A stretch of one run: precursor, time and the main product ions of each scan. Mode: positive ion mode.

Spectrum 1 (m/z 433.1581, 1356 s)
+++ [above 50% of base peak]: 377.0746
++ [10-50%]: 215.1680, 223.0138, 244.9848, 279.0648, 320.9291
+ [below 10%]: 322.8526, 335.2233, 415.2849, 416.4010

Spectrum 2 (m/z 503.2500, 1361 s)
+++ [above 50% of base peak]: 486.3985
++ [10-50%]: 297.2105, 447.1869, 485.3813
+ [below 10%]: 281.1111, 353.2659, 415.2123, 443.3414, 459.3797, 484.5722

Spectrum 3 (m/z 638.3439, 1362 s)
+++ [above 50% of base peak]: 582.2505
++ [10-50%]: 526.1877, 581.2465
+ [below 10%]: 337.0259, 393.0891, 394.0931, 459.2520, 470.1277, 525.1850

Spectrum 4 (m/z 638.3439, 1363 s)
+++ [above 50% of base peak]: 582.2808
++ [10-50%]: 581.3001, 621.2924
+ [below 10%]: 518.4440, 526.1830, 583.3199

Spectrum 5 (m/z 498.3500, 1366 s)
+++ [above 50% of base peak]: 184.0747
++ [10-50%]: 104.1078, 105.1111, 185.0782, 186.0789, 498.3503
+ [below 10%]: 106.1110, 315.2815, 480.3384

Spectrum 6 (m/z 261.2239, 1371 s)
+++ [above 50% of base peak]: 243.2036
++ [10-50%]: 149.1032, 163.1017
+ [below 10%]: 135.0552, 147.1108, 159.1115, 161.0744, 173.1070, 177.1071, 187.1179

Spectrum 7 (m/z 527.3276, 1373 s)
+++ [above 50% of base peak]: 191.0856, 398.1295, 454.2350, 510.2115
+ [below 10%]: 134.9954, 149.0149, 453.4538, 508.8222, 510.9389

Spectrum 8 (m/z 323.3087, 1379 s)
+++ [above 50% of base peak]: 278.2433, 305.3177
++ [10-50%]: 253.2188, 267.2411, 287.3578, 291.3640, 306.2936
+ [below 10%]: 123.1544, 151.1743, 282.2047

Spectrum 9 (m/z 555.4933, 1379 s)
+++ [above 50% of base peak]: 499.3551, 538.4856
++ [10-50%]: 278.2794, 520.5327, 537.3901
+ [below 10%]: 261.2220, 483.4732, 521.6010, 523.3837, 527.7062

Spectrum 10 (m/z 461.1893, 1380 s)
+++ [above 50% of base peak]: 433.1365
++ [10-50%]: 335.1654, 405.1106
+ [below 10%]: 271.1722, 433.7843

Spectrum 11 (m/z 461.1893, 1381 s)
+++ [above 50% of base peak]: 433.1372
++ [10-50%]: 335.1507, 405.1200
+ [below 10%]: 271.1816, 279.1010, 433.7961

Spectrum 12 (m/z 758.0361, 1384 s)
+++ [above 50% of base peak]: 339.9392
++ [10-50%]: 503.1958, 741.1152
+ [below 10%]: 280.9498, 340.8168, 429.0269, 502.5266, 711.5746, 739.5300, 740.3302

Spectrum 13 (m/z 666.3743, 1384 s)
+++ [above 50% of base peak]: 621.3148
++ [10-50%]: 335.1796, 509.1890, 565.2519
+ [below 10%]: 215.1445, 223.0534, 271.2075, 279.1165, 433.1579, 453.1259

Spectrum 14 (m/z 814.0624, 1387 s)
+++ [above 50% of base peak]: 340.0028, 440.0276, 797.0040
+ [below 10%]: 438.6719, 755.4546, 795.5708

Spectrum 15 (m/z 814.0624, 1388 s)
+++ [above 50% of base peak]: 340.0466, 440.0049, 797.0618
++ [10-50%]: 796.3806
+ [below 10%]: 283.2306, 795.3806

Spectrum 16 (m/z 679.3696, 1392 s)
+++ [above 50% of base peak]: 623.2775, 662.5539
++ [10-50%]: 183.9827, 297.8425, 467.4762, 618.5278, 619.5805, 621.5367, 661.4905, 670.5060

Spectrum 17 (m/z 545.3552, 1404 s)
+++ [above 50% of base peak]: 486.2852, 501.2353, 527.4341
++ [10-50%]: 478.1166, 485.2811, 487.4655, 489.6530, 500.0659, 510.4245, 528.2983

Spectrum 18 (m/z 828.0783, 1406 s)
+++ [above 50% of base peak]: 454.0008
++ [10-50%]: 339.9269, 811.0481
+ [below 10%]: 452.6844, 810.0007

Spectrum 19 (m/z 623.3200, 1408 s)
+++ [above 50% of base peak]: 623.3216
++ [10-50%]: 434.1603
+ [below 10%]: 147.1177, 148.1210, 244.9988, 296.1146, 377.0940, 378.0965, 433.1570, 435.1626

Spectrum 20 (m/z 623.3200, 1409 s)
+++ [above 50% of base peak]: 417.1161, 567.2535
++ [10-50%]: 336.1652, 433.1712, 434.1491, 510.2065, 511.2695, 566.2913, 614.5022
+ [below 10%]: 361.1065

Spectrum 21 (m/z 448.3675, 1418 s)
+++ [above 50% of base peak]: 171.0855
++ [10-50%]: 403.2914, 430.4411
+ [below 10%]: 290.3228, 318.2234, 348.7885, 392.2574, 393.1707, 405.2280, 431.3598

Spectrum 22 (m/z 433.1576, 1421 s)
+++ [above 50% of base peak]: 377.0976
++ [10-50%]: 223.0159, 245.0373, 279.0765, 320.9909, 335.1689, 415.4378
+ [below 10%]: 215.2077, 322.7035, 377.9497

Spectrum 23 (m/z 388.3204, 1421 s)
+++ [above 50% of base peak]: 388.3206
+ [below 10%]: 119.0864, 191.9679, 312.0893, 332.1371, 371.3008

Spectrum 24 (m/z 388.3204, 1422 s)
+++ [above 50% of base peak]: 371.2579
++ [10-50%]: 325.3347, 332.2330, 343.1841, 370.2962
+ [below 10%]: 265.1302, 328.3097, 333.2867, 357.2967, 372.3149

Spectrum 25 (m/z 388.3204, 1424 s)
+++ [above 50% of base peak]: 371.2713
++ [10-50%]: 332.2972, 343.3399, 370.2524, 388.3151
+ [below 10%]: 274.2263, 325.3406, 329.2107, 331.2559, 353.2970

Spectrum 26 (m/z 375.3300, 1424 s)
+++ [above 50% of base peak]: 319.1116
++ [10-50%]: 263.0488

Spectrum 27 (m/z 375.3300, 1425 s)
+++ [above 50% of base peak]: 319.1474
++ [10-50%]: 172.1371, 188.1746
+ [below 10%]: 125.1200, 142.1863, 155.0971, 216.1589, 217.2020, 263.0631, 357.3128

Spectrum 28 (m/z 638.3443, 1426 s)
+++ [above 50% of base peak]: 582.2507
++ [10-50%]: 526.1873, 581.2468
+ [below 10%]: 337.0259, 393.0889, 394.0939, 525.1847

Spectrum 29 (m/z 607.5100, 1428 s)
+++ [above 50% of base peak]: 551.3521
++ [10-50%]: 271.1881, 279.1374, 280.1010, 283.3426, 336.2630, 337.2208, 589.4495, 590.5485, 598.8445

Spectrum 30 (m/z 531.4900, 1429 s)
+++ [above 50% of base peak]: 431.2376, 487.3006
++ [10-50%]: 375.1745

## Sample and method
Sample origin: Mus musculus
Acquired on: LTQ Orbitrap Velos
Study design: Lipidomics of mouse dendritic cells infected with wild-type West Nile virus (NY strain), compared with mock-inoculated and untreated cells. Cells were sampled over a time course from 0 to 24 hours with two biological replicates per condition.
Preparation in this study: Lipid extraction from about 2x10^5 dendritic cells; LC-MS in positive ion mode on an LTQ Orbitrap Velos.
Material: dendritic cells
Method: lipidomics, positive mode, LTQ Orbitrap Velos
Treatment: mock inoculum
Time: 12 h
Title: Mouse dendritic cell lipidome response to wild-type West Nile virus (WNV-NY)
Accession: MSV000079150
